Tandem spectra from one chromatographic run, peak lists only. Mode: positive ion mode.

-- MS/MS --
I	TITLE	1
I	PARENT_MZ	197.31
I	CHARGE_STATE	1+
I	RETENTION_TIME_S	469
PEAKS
55.07 | 73
61.09 | 4
67.12 | 23
69.10 | 5
71.08 | 3
73.10 | 15
79.13 | 25
81.11 | 4
81.15 | 27
85.11 | 8
91.14 | 49
93.16 | 41
101.12 | 43
107.19 | 26
109.21 | 29
114.08 | 3
119.20 | 79
123.17 | 3
123.20 | 24
133.23 | 43
137.20 | 26
137.23 | 100
151.26 | 42
165.25 | 29
179.28 | 40
197.31 | 41

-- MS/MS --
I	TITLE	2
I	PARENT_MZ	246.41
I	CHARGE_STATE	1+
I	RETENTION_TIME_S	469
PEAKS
55.07 | 29
73.10 | 8
85.11 | 5
91.14 | 12
93.16 | 17
97.20 | 100
101.12 | 89
107.19 | 25
115.15 | 28
119.20 | 27
133.23 | 36
137.20 | 10
137.23 | 31
151.26 | 75
161.26 | 31
169.29 | 20
179.28 | 76
187.26 | 11
193.31 | 9
197.31 | 46
246.39 | 9

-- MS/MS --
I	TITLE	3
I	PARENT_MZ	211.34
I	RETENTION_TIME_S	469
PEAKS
55.07 | 10
69.10 | 8
81.15 | 26
85.15 | 30
89.04 | 7
91.14 | 24
105.17 | 26
107.19 | 34
109.17 | 54
115.09 | 6
115.15 | 36
119.20 | 29
129.08 | 7
133.23 | 29
135.21 | 100
137.23 | 28
147.26 | 40
151.19 | 6
151.22 | 22
165.29 | 30
175.29 | 27
179.28 | 29
193.31 | 62

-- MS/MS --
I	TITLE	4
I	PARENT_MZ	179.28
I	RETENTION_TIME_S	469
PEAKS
55.07 | 11
55.99 | 7
57.02 | 9
57.09 | 16
67.12 | 28
69.10 | 7
81.11 | 5
81.15 | 22
85.11 | 33
91.14 | 57
93.07 | 5
93.16 | 20
95.18 | 23
105.17 | 65
109.21 | 18
113.17 | 20
115.09 | 21
119.20 | 100
133.23 | 72
137.23 | 49
146.84 | 5
146.85 | 7
146.86 | 6
151.26 | 19
161.26 | 46
179.21 | 6
179.25 | 15
179.28 | 87

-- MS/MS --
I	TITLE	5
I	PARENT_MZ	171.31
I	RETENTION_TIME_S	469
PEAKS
55.07 | 6
55.11 | 44
61.09 | 9
67.12 | 30
69.14 | 17
71.12 | 36
72.12 | 73
83.17 | 43
89.16 | 62
93.16 | 48
95.18 | 100
96.12 | 5
97.16 | 23
107.19 | 21
111.19 | 42
119.00 | 4
153.28 | 22
171.29 | 21
171.31 | 19
171.32 | 93

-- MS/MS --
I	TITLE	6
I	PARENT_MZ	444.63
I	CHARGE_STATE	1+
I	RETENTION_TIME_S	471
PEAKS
259.35 | 29
273.38 | 32
291.41 | 37
301.40 | 36
319.43 | 55
333.46 | 38
337.46 | 38
347.46 | 39
351.49 | 69
361.49 | 40
365.48 | 39
379.51 | 96
393.54 | 34
397.54 | 80
411.30 | 22
411.57 | 100
429.60 | 34

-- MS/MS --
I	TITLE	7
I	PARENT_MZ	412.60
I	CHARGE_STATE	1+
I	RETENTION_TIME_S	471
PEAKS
259.35 | 39
287.38 | 38
291.41 | 42
301.44 | 35
305.40 | 50
319.43 | 69
319.47 | 45
337.46 | 73
347.46 | 52
347.49 | 53
351.49 | 48
365.49 | 100
365.52 | 53
379.51 | 65
379.55 | 63
397.54 | 91

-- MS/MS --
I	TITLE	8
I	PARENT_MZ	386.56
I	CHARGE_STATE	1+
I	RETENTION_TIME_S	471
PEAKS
231.33 | 52
245.36 | 37
249.36 | 49
259.35 | 46
263.39 | 44
273.38 | 41
277.35 | 16
277.38 | 53
291.41 | 85
305.40 | 36
309.44 | 60
319.43 | 66
323.47 | 39
337.46 | 100
351.49 | 81
351.53 | 33
369.52 | 75
386.65 | 60

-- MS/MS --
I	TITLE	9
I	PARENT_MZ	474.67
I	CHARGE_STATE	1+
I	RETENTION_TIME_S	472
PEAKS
301.41 | 42
347.46 | 60
347.49 | 44
361.52 | 47
365.49 | 54
375.48 | 46
379.52 | 89
389.55 | 47
393.51 | 46
397.54 | 45
407.54 | 100
407.57 | 83
421.60 | 50
425.57 | 85
439.60 | 86
439.63 | 69
457.66 | 22
474.76 | 46
474.79 | 51

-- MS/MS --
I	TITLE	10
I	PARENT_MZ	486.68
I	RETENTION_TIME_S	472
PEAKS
359.47 | 38
373.54 | 36
377.50 | 37
391.53 | 62
391.56 | 41
401.56 | 38
405.56 | 41
409.56 | 44
419.55 | 55
419.59 | 83
433.62 | 43
437.58 | 100
437.61 | 54
451.61 | 76
451.64 | 100
454.71 | 17
469.64 | 50
469.67 | 41
486.77 | 16

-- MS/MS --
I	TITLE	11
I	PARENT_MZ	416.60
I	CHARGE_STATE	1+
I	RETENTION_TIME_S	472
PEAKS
261.37 | 45
275.36 | 36
275.40 | 31
279.40 | 30
289.39 | 57
303.42 | 43
307.42 | 49
321.45 | 75
335.44 | 33
339.48 | 48
349.47 | 79
353.51 | 37
363.50 | 31
367.50 | 100
381.53 | 95
399.56 | 59
416.66 | 19
416.69 | 50

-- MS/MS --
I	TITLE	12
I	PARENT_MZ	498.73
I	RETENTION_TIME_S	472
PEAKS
173.54 | 45
371.48 | 54
371.52 | 44
389.55 | 42
403.54 | 60
403.58 | 47
413.57 | 44
417.53 | 40
417.57 | 43
431.56 | 73
431.60 | 75
445.63 | 47
445.66 | 24
449.59 | 99
449.63 | 73
463.62 | 77
463.66 | 100
463.69 | 24
464.66 | 35
481.65 | 70
481.68 | 52
482.69 | 40
498.69 | 40
498.82 | 24

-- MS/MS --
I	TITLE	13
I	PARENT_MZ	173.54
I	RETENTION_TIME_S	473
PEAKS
53.03 | 4
67.12 | 17
95.18 | 100
96.18 | 9
101.02 | 4
105.17 | 6
109.01 | 6
115.17 | 6
117.19 | 10
128.18 | 5
132.50 | 5
145.21 | 5
145.25 | 9
146.20 | 33
158.23 | 6
173.23 | 6
173.27 | 21
173.30 | 11
173.54 | 17

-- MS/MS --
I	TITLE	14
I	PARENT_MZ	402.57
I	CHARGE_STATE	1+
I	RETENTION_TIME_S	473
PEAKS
219.32 | 24
233.31 | 24
247.34 | 33
265.37 | 24
275.36 | 35
279.40 | 26
293.39 | 35
307.42 | 51
325.45 | 44
335.44 | 42
335.48 | 25
339.48 | 30
353.47 | 59
367.50 | 44
367.54 | 30
385.53 | 33
402.66 | 100

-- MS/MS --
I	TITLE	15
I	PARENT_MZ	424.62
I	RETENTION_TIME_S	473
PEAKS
269.38 | 10
287.41 | 12
315.44 | 13
329.46 | 22
343.49 | 12
347.49 | 15
357.49 | 18
361.52 | 16
375.52 | 25
389.55 | 30
392.52 | 10
392.56 | 14
407.54 | 10
407.57 | 38
424.58 | 13
424.62 | 19
424.66 | 100

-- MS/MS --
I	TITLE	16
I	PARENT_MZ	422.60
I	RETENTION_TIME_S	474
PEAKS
285.39 | 4
299.42 | 4
327.45 | 4
327.48 | 5
345.48 | 6
359.51 | 4
363.50 | 4
373.50 | 7
387.53 | 7
387.56 | 5
390.54 | 4
391.53 | 5
405.56 | 9
405.59 | 6
422.60 | 9
422.64 | 4
422.66 | 100
422.71 | 2

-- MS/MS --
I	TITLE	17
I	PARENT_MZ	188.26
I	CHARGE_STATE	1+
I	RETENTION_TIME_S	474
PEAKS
57.13 | 2
128.18 | 10
146.20 | 100
174.23 | 22
188.26 | 30

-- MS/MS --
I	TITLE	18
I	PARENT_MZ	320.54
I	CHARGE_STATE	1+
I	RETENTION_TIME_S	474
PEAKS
100.21 | 7
173.27 | 7
201.29 | 9
215.32 | 8
229.28 | 5
229.31 | 7
243.34 | 9
243.38 | 5
257.30 | 3
261.37 | 11
288.41 | 6
288.48 | 39
289.36 | 3
289.39 | 7
302.51 | 20
303.46 | 6
320.47 | 7
320.54 | 100
320.58 | 32

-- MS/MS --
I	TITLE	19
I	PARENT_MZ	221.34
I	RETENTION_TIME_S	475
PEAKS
91.14 | 18
105.17 | 32
109.17 | 21
112.08 | 5
119.20 | 21
120.20 | 18
133.20 | 19
133.23 | 30
147.19 | 5
149.21 | 18
161.22 | 27
161.26 | 43
171.21 | 6
175.29 | 20
179.28 | 50
180.32 | 19
189.24 | 13
203.31 | 16
221.34 | 100
221.37 | 18

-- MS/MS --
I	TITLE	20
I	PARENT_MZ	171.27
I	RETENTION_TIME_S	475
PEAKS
55.07 | 7
55.11 | 35
69.10 | 2
69.14 | 10
72.12 | 33
83.17 | 64
89.04 | 2
89.16 | 21
91.14 | 7
93.16 | 41
95.14 | 8
95.18 | 12
97.16 | 22
111.15 | 8
111.19 | 100
139.21 | 26
147.86 | 2
171.29 | 10
171.32 | 38
171.36 | 7

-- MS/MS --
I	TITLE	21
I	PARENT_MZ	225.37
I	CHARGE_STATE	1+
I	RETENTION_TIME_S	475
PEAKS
55.07 | 12
69.10 | 15
81.15 | 29
85.04 | 37
91.14 | 29
93.16 | 37
95.18 | 35
99.14 | 46
105.17 | 31
109.14 | 31
118.10 | 28
119.20 | 49
123.20 | 57
137.23 | 39
144.14 | 18
147.23 | 43
149.24 | 54
151.26 | 40
162.13 | 14
162.17 | 16
165.25 | 100
193.28 | 61
225.37 | 58
225.42 | 43

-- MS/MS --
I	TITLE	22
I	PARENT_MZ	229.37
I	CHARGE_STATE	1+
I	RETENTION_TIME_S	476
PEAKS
83.17 | 50
85.11 | 33
93.16 | 59
95.18 | 26
97.16 | 24
109.21 | 29
111.19 | 100
119.20 | 42
121.18 | 28
133.23 | 58
137.23 | 47
139.21 | 59
143.25 | 26
155.26 | 60
161.26 | 59
171.27 | 72
179.28 | 41

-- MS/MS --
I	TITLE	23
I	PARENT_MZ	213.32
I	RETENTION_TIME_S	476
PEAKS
55.07 | 9
79.13 | 26
83.13 | 28
85.04 | 10
85.11 | 12
93.13 | 32
93.16 | 40
97.16 | 39
107.19 | 60
109.17 | 16
111.19 | 26
121.18 | 18
125.18 | 64
135.21 | 100
139.21 | 17
153.21 | 59
153.24 | 48
163.24 | 39
181.27 | 45
199.29 | 26
213.27 | 6

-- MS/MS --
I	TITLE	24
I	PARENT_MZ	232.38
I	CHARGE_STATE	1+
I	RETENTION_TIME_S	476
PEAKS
93.16 | 4
95.18 | 8
109.21 | 15
119.20 | 10
123.20 | 18
129.22 | 5
137.23 | 58
147.23 | 5
155.26 | 7
165.25 | 100
169.29 | 23
183.28 | 13
197.31 | 52
201.31 | 9
215.34 | 16
232.44 | 11

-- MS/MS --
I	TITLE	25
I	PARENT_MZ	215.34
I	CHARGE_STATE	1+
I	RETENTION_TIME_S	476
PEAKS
55.07 | 3
67.12 | 11
69.10 | 2
81.15 | 4
91.14 | 4
93.16 | 8
95.18 | 19
109.21 | 32
119.20 | 20
123.20 | 35
129.22 | 4
137.23 | 100
147.23 | 7
155.26 | 14
165.25 | 87
169.29 | 14
183.28 | 11
197.31 | 26

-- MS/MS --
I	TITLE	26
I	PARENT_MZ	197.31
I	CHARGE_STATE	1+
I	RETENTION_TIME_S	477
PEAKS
55.07 | 4
67.12 | 7
81.11 | 2
91.14 | 6
93.16 | 8
95.14 | 5
95.18 | 9
99.14 | 8
105.17 | 5
109.21 | 9
119.20 | 16
123.20 | 100
137.23 | 65
147.23 | 6
165.25 | 58
179.28 | 10
197.31 | 21
197.40 | 5

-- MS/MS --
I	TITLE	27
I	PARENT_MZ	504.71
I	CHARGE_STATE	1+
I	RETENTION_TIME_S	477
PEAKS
173.55 | 74
277.25 | 88
303.39 | 45
349.47 | 53
377.50 | 63
391.53 | 59
395.53 | 58
405.52 | 70
409.56 | 88
419.59 | 44
423.55 | 43
437.58 | 100
437.61 | 75
441.61 | 42
451.64 | 47
455.61 | 70
469.64 | 93
469.67 | 52
487.67 | 34
504.69 | 34
504.72 | 43
504.76 | 52
504.80 | 87

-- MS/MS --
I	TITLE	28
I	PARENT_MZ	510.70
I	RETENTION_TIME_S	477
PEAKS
173.55 | 29
355.51 | 26
383.49 | 27
383.53 | 27
397.56 | 34
401.56 | 33
415.55 | 38
415.59 | 48
433.58 | 28
443.57 | 32
443.61 | 59
447.65 | 30
457.64 | 43
457.68 | 19
461.60 | 58
461.64 | 59
475.63 | 51
475.67 | 100
475.70 | 27
476.67 | 37
479.67 | 21
493.66 | 45
493.70 | 76
494.66 | 20
494.70 | 19
510.70 | 32
510.74 | 41
510.78 | 17

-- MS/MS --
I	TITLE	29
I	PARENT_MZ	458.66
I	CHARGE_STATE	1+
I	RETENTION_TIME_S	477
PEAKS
285.39 | 31
303.42 | 42
331.45 | 50
345.48 | 42
349.47 | 47
363.50 | 59
373.50 | 33
377.50 | 33
381.53 | 36
391.53 | 78
391.56 | 32
395.56 | 32
409.55 | 97
423.58 | 100
423.62 | 43
441.61 | 56
458.66 | 18
458.75 | 17

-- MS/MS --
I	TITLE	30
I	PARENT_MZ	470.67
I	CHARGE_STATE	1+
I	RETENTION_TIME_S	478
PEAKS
221.17 | 18
315.44 | 40
343.46 | 54
357.49 | 47
361.49 | 50
375.52 | 82
389.51 | 40
389.55 | 35
393.54 | 50
403.54 | 75
403.57 | 47
407.57 | 40
421.57 | 100
421.60 | 43
435.60 | 94
435.63 | 70
453.63 | 86
453.66 | 36
470.67 | 36
470.71 | 18

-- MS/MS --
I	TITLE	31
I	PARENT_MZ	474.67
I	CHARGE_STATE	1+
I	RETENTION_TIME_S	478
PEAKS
319.43 | 51
347.46 | 60
361.49 | 55
365.48 | 65
379.51 | 84
379.55 | 55
389.54 | 59
393.51 | 49
407.54 | 100
407.57 | 92
411.57 | 48
425.57 | 83
425.60 | 52
439.60 | 96
439.63 | 75
457.62 | 50
474.75 | 37
474.79 | 51

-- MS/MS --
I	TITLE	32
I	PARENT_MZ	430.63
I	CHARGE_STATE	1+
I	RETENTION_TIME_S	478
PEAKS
303.42 | 37
317.45 | 44
321.45 | 31
335.44 | 40
335.48 | 62
349.47 | 33
353.47 | 40
353.51 | 42
363.50 | 76
377.53 | 40
381.50 | 56
381.53 | 100
395.53 | 43
395.56 | 94
413.55 | 36
413.59 | 56
430.69 | 14
430.72 | 52

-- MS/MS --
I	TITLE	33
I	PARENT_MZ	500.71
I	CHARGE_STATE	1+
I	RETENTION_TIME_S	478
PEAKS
345.48 | 38
373.50 | 54
387.53 | 56
391.53 | 38
405.56 | 79
419.55 | 41
419.59 | 47
433.58 | 89
433.62 | 58
437.61 | 39
447.61 | 39
447.64 | 38
451.57 | 40
451.61 | 100
465.64 | 94
465.67 | 74
466.64 | 46
466.68 | 27
483.67 | 51
483.70 | 20
484.67 | 26
500.80 | 29

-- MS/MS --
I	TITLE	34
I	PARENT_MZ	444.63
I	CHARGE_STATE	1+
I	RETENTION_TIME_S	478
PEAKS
289.39 | 39
303.42 | 34
317.42 | 42
335.44 | 49
349.47 | 68
349.51 | 34
363.47 | 38
367.50 | 48
377.50 | 66
377.53 | 54
381.53 | 33
395.53 | 100
395.56 | 33
409.56 | 87
409.59 | 69
427.58 | 57
444.71 | 16

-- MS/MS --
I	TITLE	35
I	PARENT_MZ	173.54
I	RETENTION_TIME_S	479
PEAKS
61.02 | 5
64.02 | 5
67.12 | 10
71.12 | 100
74.17 | 7
81.11 | 14
95.18 | 44
105.17 | 8
109.14 | 12
113.17 | 51
117.19 | 8
127.16 | 8
129.20 | 12
131.22 | 9
132.98 | 5
141.19 | 7
145.24 | 13
173.25 | 8
173.27 | 28
173.30 | 18
173.34 | 7
173.54 | 10

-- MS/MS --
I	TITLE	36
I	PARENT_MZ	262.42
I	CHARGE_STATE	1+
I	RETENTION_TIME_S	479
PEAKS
93.16 | 7
95.14 | 3
107.19 | 4
109.17 | 22
111.19 | 12
125.22 | 4
127.20 | 9
135.21 | 5
153.24 | 12
155.22 | 100
163.24 | 13
167.27 | 11
171.27 | 10
195.29 | 12
213.32 | 43
227.35 | 3

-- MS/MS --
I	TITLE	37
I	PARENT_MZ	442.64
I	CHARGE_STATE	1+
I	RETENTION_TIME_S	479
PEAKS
289.39 | 38
317.42 | 48
331.48 | 40
335.44 | 40
349.47 | 75
349.51 | 44
367.50 | 48
377.50 | 66
377.53 | 62
391.56 | 43
395.53 | 100
395.56 | 56
409.55 | 84
409.59 | 73
427.58 | 56
427.62 | 37

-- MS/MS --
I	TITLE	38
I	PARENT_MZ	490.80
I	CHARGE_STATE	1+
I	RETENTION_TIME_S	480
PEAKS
109.17 | 1
110.21 | 42
111.21 | 3
173.54 | 3
335.44 | 2
363.50 | 2
391.53 | 2
395.53 | 2
405.56 | 1
409.55 | 2
416.73 | 7
417.73 | 2
423.55 | 3
423.58 | 3
441.58 | 3
444.75 | 2
454.74 | 2
455.61 | 3
455.64 | 2
459.63 | 2
462.78 | 2
472.77 | 27
473.65 | 2
473.78 | 10
490.66 | 2
490.69 | 2
490.80 | 100

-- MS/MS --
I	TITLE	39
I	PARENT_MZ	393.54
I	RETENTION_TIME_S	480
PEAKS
255.35 | 37
269.38 | 31
273.38 | 37
287.41 | 31
301.41 | 39
315.44 | 36
315.47 | 41
333.46 | 35
359.50 | 42
361.49 | 38
362.48 | 33
362.52 | 35
375.52 | 35
377.53 | 60
393.54 | 100
393.58 | 49
393.67 | 25

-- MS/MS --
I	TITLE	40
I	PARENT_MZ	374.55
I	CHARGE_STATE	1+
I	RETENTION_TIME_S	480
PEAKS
163.20 | 98
195.29 | 38
201.29 | 35
205.29 | 37
219.32 | 40
247.34 | 55
261.37 | 37
265.37 | 55
279.40 | 79
289.43 | 35
293.39 | 38
297.43 | 57
307.42 | 75
311.46 | 34
325.45 | 100
339.48 | 84
374.64 | 62

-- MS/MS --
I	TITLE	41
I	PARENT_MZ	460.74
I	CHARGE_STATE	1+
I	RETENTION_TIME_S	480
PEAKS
98.19 | 11
173.54 | 4
248.41 | 3
254.46 | 15
255.47 | 3
287.41 | 3
333.46 | 3
347.49 | 3
365.49 | 4
365.52 | 4
375.52 | 3
391.66 | 3
392.67 | 6
393.54 | 5
406.70 | 60
407.70 | 13
410.70 | 3
411.54 | 4
411.57 | 4
424.73 | 25
425.57 | 3
425.60 | 5
425.73 | 6
460.74 | 100

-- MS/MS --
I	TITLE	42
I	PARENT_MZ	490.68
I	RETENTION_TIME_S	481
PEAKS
110.21 | 41
173.55 | 2
377.53 | 3
381.50 | 3
381.53 | 3
391.53 | 3
395.53 | 3
395.56 | 3
416.73 | 8
423.55 | 3
423.58 | 6
437.61 | 3
441.58 | 4
441.61 | 5
455.61 | 3
455.64 | 4
459.63 | 3
462.78 | 2
472.77 | 27
473.78 | 6
490.66 | 2
490.70 | 3
490.73 | 2
490.77 | 4
490.80 | 100

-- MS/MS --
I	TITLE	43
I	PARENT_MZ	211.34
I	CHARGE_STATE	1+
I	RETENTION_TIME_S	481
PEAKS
55.07 | 8
81.15 | 20
85.04 | 6
93.16 | 49
97.16 | 18
107.19 | 42
109.17 | 24
111.19 | 40
119.20 | 68
135.21 | 40
135.25 | 55
149.28 | 33
153.24 | 43
155.22 | 37
159.27 | 25
163.24 | 29
177.30 | 54
195.33 | 100

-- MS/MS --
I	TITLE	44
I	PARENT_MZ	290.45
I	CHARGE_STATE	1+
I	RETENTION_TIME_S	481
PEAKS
107.19 | 17
109.17 | 20
111.19 | 7
125.22 | 43
127.20 | 7
138.26 | 29
153.24 | 10
155.22 | 100
163.24 | 11
171.27 | 9
187.28 | 8
195.30 | 8
213.32 | 70
273.40 | 19
290.50 | 5
290.54 | 39

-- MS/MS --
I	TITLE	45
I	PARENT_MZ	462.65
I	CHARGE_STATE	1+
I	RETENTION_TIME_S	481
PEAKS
98.19 | 11
167.24 | 10
173.54 | 16
254.46 | 14
293.39 | 9
317.42 | 10
334.60 | 9
335.44 | 14
363.47 | 9
367.50 | 14
395.53 | 19
406.70 | 48
407.70 | 8
408.70 | 6
413.55 | 13
424.73 | 20
427.58 | 10
431.60 | 9
445.63 | 11
462.64 | 15
462.67 | 22
462.71 | 7
462.74 | 100

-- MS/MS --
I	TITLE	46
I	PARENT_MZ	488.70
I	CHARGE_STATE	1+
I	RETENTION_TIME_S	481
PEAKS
110.21 | 100
127.16 | 7
363.50 | 10
377.53 | 10
381.50 | 11
391.53 | 9
395.53 | 13
395.56 | 9
405.56 | 10
416.73 | 20
423.55 | 12
423.58 | 16
437.61 | 9
441.58 | 10
441.61 | 9
455.61 | 10
455.64 | 15
459.62 | 9
472.77 | 76
473.65 | 7
473.69 | 6
473.78 | 13

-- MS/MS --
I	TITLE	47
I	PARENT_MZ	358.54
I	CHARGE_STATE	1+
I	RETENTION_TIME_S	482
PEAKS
189.24 | 24
203.31 | 63
221.34 | 47
231.29 | 31
231.33 | 55
245.36 | 47
249.36 | 50
263.39 | 92
276.31 | 43
281.38 | 46
281.42 | 49
291.41 | 83
295.45 | 48
309.40 | 68
309.44 | 88
323.47 | 100
326.39 | 29
341.50 | 74
358.59 | 73
358.63 | 86

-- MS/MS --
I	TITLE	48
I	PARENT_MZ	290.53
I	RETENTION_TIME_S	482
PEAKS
107.19 | 19
109.17 | 20
111.19 | 8
125.22 | 43
127.20 | 8
138.26 | 50
153.24 | 10
155.22 | 100
156.23 | 11
163.24 | 14
195.30 | 10
213.32 | 64
214.33 | 10
273.40 | 15
290.50 | 8
290.54 | 69

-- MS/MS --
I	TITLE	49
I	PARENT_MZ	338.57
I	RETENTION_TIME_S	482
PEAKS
160.27 | 7
201.29 | 7
219.32 | 9
247.34 | 8
261.37 | 9
279.40 | 8
288.48 | 15
289.39 | 7
307.42 | 9
320.54 | 100
321.45 | 8
321.49 | 7
321.54 | 13
338.50 | 6
338.55 | 23
338.57 | 15

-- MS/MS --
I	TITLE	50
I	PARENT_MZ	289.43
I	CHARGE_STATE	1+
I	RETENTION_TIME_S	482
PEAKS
107.19 | 21
109.17 | 24
125.22 | 47
155.22 | 100
157.26 | 11
163.24 | 17
176.29 | 14
194.32 | 19
204.31 | 11
213.32 | 77
222.34 | 21
229.31 | 11
229.35 | 16
240.37 | 32
273.40 | 22
289.43 | 22

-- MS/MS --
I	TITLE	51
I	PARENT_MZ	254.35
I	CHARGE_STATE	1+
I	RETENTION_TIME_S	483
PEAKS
107.19 | 2
134.19 | 3
135.21 | 2
139.21 | 7
148.19 | 3
162.22 | 39
163.24 | 4
177.27 | 2
180.24 | 26
181.27 | 2
190.24 | 9
194.27 | 21
195.29 | 3
198.28 | 10
208.27 | 48
222.30 | 100
237.35 | 4
254.39 | 7
254.44 | 4

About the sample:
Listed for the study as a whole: Synechococcus, environmental samples
Acquired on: Orbitrap ID-X
Sample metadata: extract: PPL solid-phase extraction; method: Orbitrap ID-X, positive mode, MS2
Dataset: DOM Interlab-LCMS 2021 - lab13
